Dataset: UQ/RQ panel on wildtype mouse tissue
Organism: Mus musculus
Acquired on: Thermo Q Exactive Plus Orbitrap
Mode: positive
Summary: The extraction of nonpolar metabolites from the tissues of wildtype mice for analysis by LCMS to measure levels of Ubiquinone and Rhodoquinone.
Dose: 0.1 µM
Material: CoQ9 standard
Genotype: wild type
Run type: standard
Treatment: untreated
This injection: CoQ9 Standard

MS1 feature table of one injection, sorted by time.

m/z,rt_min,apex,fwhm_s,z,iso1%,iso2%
629.5,1.07,2.5e4,1,1,39,-
817.7,1.07,9.6e3,2,-,-,-
684.2,1.08,2.1e4,40,-,-,-
600.5,1.08,3.2e4,2,-,-,-
635.5,1.08,2.1e4,5,-,-,-
610.2,1.08,1.2e4,3,-,-,-
603.5,1.09,1.3e4,1,-,-,-
909.5,1.09,2.1e4,1,-,-,-
600.5,1.10,2.8e4,1,1,54,-
602.5,1.10,8.5e3,3,-,-,-
610.2,1.11,1.3e4,2,-,-,-
790.6,1.11,2.0e4,10,-,-,-
680.5,1.11,1.5e4,9,-,-,-
605.5,1.11,8.5e3,3,-,-,-
608.5,1.11,1.1e4,3,-,-,-
625.5,1.11,9.4e3,3,-,-,-
758.6,1.11,4.1e4,7,-,-,-
601.5,1.11,1.1e4,2,-,-,-
607.5,1.12,2.4e4,3,-,-,-
608.0,1.12,1.6e4,5,-,-,-
625.5,1.12,9.1e3,2,-,-,-
909.5,1.12,2.0e4,3,-,-,-
817.7,1.12,9.9e3,3,-,-,-
605.5,1.12,9.7e3,2,1,37,-
746.6,1.13,1.3e4,4,-,-,-
603.5,1.14,1.5e4,2,-,-,-
634.5,1.14,1.5e4,10,-,-,-
702.5,1.15,9.5e3,2,-,-,-
601.5,1.15,1.3e4,4,-,-,-
605.5,1.15,8.2e3,2,-,-,-
610.2,1.15,1.6e4,35,-,-,-
629.5,1.16,2.8e4,1,1,26,-
702.5,1.16,1.3e4,2,1,46,-
603.5,1.16,1.3e4,1,-,-,-
629.5,1.17,2.5e4,1,-,-,-
625.5,1.17,1.0e4,2,-,-,-
790.6,1.18,1.5e4,1,-,-,-
603.5,1.18,1.4e4,2,-,-,-
605.5,1.18,8.3e3,1,1,37,-
702.5,1.18,1.1e4,1,-,-,-
814.6,1.18,4.1e4,68,-,-,-
636.5,1.19,2.1e4,5,-,-,-
817.7,1.19,8.4e3,1,-,-,-
761.6,1.19,4.1e4,1,-,-,-
637.0,1.19,1.5e4,4,-,-,-
637.5,1.20,8.5e3,3,-,-,-
625.5,1.20,8.5e3,1,-,-,-
629.6,1.21,2.9e4,6,1,35,-
603.5,1.21,1.6e4,1,-,-,-
672.5,1.21,9.2e3,8,-,-,-
761.6,1.21,4.2e4,2,-,-,-
658.5,1.21,1.7e4,7,1,37,-
648.5,1.21,1.4e4,4,-,-,-
758.6,1.22,4.0e4,3,-,-,-
605.5,1.23,8.4e3,3,-,-,-
817.7,1.23,9.8e3,3,1,57,-
909.5,1.25,2.1e4,7,-,-,-
625.5,1.25,1.2e4,4,1,51,-
614.5,1.25,2.0e4,6,1,37,-
603.5,1.25,1.4e4,1,-,-,-
758.6,1.26,4.3e4,18,-,-,-
817.7,1.26,1.0e4,3,-,-,-
665.5,1.26,2.0e4,8,1,42,-
603.5,1.27,1.2e4,2,-,-,-
804.6,1.27,9.1e3,3,-,-,-
601.5,1.27,1.4e4,10,-,-,-
629.5,1.28,2.5e4,1,-,-,-
790.6,1.29,1.6e4,8,-,-,-
666.0,1.29,1.3e4,5,-,-,-
759.6,1.30,2.2e4,49,-,-,-
605.5,1.30,8.6e3,1,-,-,-
603.5,1.31,1.3e4,1,-,-,-
625.5,1.31,9.8e3,2,-,-,-
761.6,1.31,4.2e4,4,-,-,-
629.6,1.31,3.0e4,17,-,-,-
817.7,1.31,1.1e4,1,-,-,-
644.5,1.31,1.0e4,13,-,-,-
621.4,1.32,1.1e4,5,-,-,-
625.5,1.32,9.8e3,1,-,-,-
909.5,1.35,1.9e4,2,-,-,-
686.2,1.36,9.2e3,1,-,-,-
790.6,1.36,1.7e4,8,-,-,-
817.7,1.36,1.0e4,4,-,-,-
647.5,1.36,2.5e4,1,1,53,-
695.0,1.36,1.1e4,5,-,-,-
716.6,1.36,1.7e4,4,1,46,-
601.5,1.36,1.3e4,1,-,-,-
694.5,1.37,1.4e4,5,-,-,-
625.5,1.37,1.0e4,3,-,-,-
603.5,1.38,1.4e4,2,-,-,-
601.5,1.38,1.2e4,2,-,-,-
625.5,1.38,9.2e3,2,-,-,-
603.5,1.41,1.4e4,1,1,49,-
686.2,1.41,1.0e4,3,-,-,-
672.5,1.41,2.0e4,4,1,50,-
817.7,1.41,8.4e3,1,-,-,-
603.5,1.42,1.4e4,1,-,-,-
686.5,1.43,9.4e3,7,-,-,-
817.7,1.43,9.5e3,1,-,-,-
909.5,1.43,1.9e4,3,-,-,-
862.6,1.44,8.9e3,6,-,-,-
817.7,1.44,8.4e3,1,-,-,-
605.5,1.45,8.3e3,2,-,-,-
603.5,1.45,1.7e4,2,1,38,-
790.6,1.46,1.5e4,2,-,-,-
817.7,1.47,1.1e4,2,-,-,-
625.5,1.47,1.0e4,2,-,-,-
603.5,1.47,1.4e4,1,1,43,-
603.5,1.48,1.4e4,1,-,-,-
647.5,1.49,2.1e4,1,1,56,-
601.5,1.49,1.5e4,13,-,-,-
603.5,1.49,1.4e4,1,1,45,-
790.6,1.49,1.6e4,5,-,-,-
642.5,1.49,1.1e4,5,-,-,-
724.0,1.49,8.3e3,6,-,-,-
723.5,1.50,1.2e4,6,1,48,-
625.5,1.52,9.6e3,3,-,-,-
817.7,1.52,1.1e4,3,1,60,-
611.2,1.52,8.5e3,25,-,-,-
909.5,1.53,1.8e4,3,-,-,-
761.6,1.54,4.3e4,9,-,-,-
603.5,1.54,1.7e4,5,-,-,-
774.6,1.55,1.1e4,8,-,-,-
817.7,1.55,9.5e3,1,-,-,-
846.6,1.57,8.2e3,19,-,-,-
817.7,1.58,1.0e4,2,-,-,-
909.5,1.58,1.9e4,4,-,-,-
758.6,1.60,4.2e4,3,-,-,-
620.4,1.61,1.4e4,8,-,-,-
761.6,1.62,4.1e4,5,-,-,-
730.6,1.62,9.0e3,6,-,-,-
634.5,1.62,1.3e4,23,-,-,-
752.5,1.62,9.7e3,8,-,-,-
790.6,1.62,1.6e4,5,-,-,-
700.6,1.63,8.5e3,8,1,46,-
817.7,1.63,1.1e4,1,-,-,-
625.5,1.65,8.4e3,3,-,-,-
835.6,1.65,8.6e3,4,-,-,-
802.7,1.66,9.7e3,15,-,-,-
647.5,1.66,2.2e4,2,-,-,-
758.6,1.66,4.1e4,4,-,-,-
909.5,1.66,2.3e4,4,-,-,-
817.7,1.66,1.2e4,2,-,-,-
601.5,1.67,1.4e4,3,-,-,-
603.5,1.67,1.7e4,4,1,39,-
625.5,1.67,8.8e3,2,1,51,-
629.5,1.67,2.9e4,6,-,-,-
790.6,1.67,1.6e4,3,-,-,-
817.7,1.68,1.2e4,1,-,-,-
909.5,1.69,2.1e4,1,-,-,-
817.7,1.69,1.0e4,1,-,-,-
686.5,1.69,8.9e3,3,-,-,-
605.5,1.69,9.0e3,2,-,-,-
761.6,1.69,3.9e4,1,-,-,-
651.5,1.69,1.0e4,8,-,-,-
629.5,1.71,3.2e4,4,1,42,13
603.5,1.72,1.5e4,2,-,-,-
610.2,1.72,1.5e4,10,-,-,-
686.2,1.72,1.2e4,27,-,-,-
625.5,1.72,8.2e3,2,-,-,-
759.2,1.72,1.3e4,186,-,-,-
909.5,1.72,2.3e4,3,-,-,-
909.5,1.74,2.6e4,2,-,-,-
605.5,1.74,9.2e3,1,-,-,-
603.5,1.74,1.8e4,4,1,40,-
625.5,1.74,8.6e3,2,-,-,-
812.6,1.75,2.4e4,3,-,-,-
619.5,1.75,9.1e3,2,-,-,-
761.6,1.75,3.7e4,5,-,-,-
814.6,1.75,3.4e4,3,-,-,-
817.7,1.75,1.0e4,4,-,-,-
760.2,1.76,1.3e4,31,-,-,-
605.5,1.76,9.7e3,3,-,-,-
629.5,1.76,3.2e4,2,-,-,-
642.5,1.77,1.3e4,2,1,30,-
656.5,1.77,8.4e3,9,-,-,-
642.5,1.78,9.8e3,2,1,44,-
619.5,1.78,9.2e3,5,-,-,-
625.5,1.78,9.0e3,2,-,-,-
629.5,1.78,3.3e4,3,-,-,-
603.5,1.79,1.7e4,1,-,-,-
790.6,1.79,1.6e4,11,-,-,-
651.5,1.79,8.5e3,2,-,-,-
910.5,1.80,1.4e4,19,-,-,-
680.5,1.80,1.2e4,4,-,-,-
605.5,1.80,9.7e3,1,-,-,-
625.5,1.80,8.3e3,1,-,-,-
909.5,1.82,2.5e4,3,-,-,-
761.6,1.82,3.6e4,5,-,-,-
605.5,1.82,9.7e3,1,-,-,-
890.6,1.82,8.4e3,14,-,-,-
603.5,1.82,1.8e4,3,-,-,-
629.5,1.83,3.3e4,2,-,-,-
817.7,1.83,1.2e4,1,-,-,-
605.5,1.84,9.6e3,2,-,-,-
909.5,1.84,2.5e4,3,-,-,-
625.5,1.84,8.6e3,3,-,-,-
817.7,1.85,9.3e3,1,-,-,-
907.6,1.85,9.2e3,12,-,-,-
647.5,1.85,2.0e4,1,-,-,-
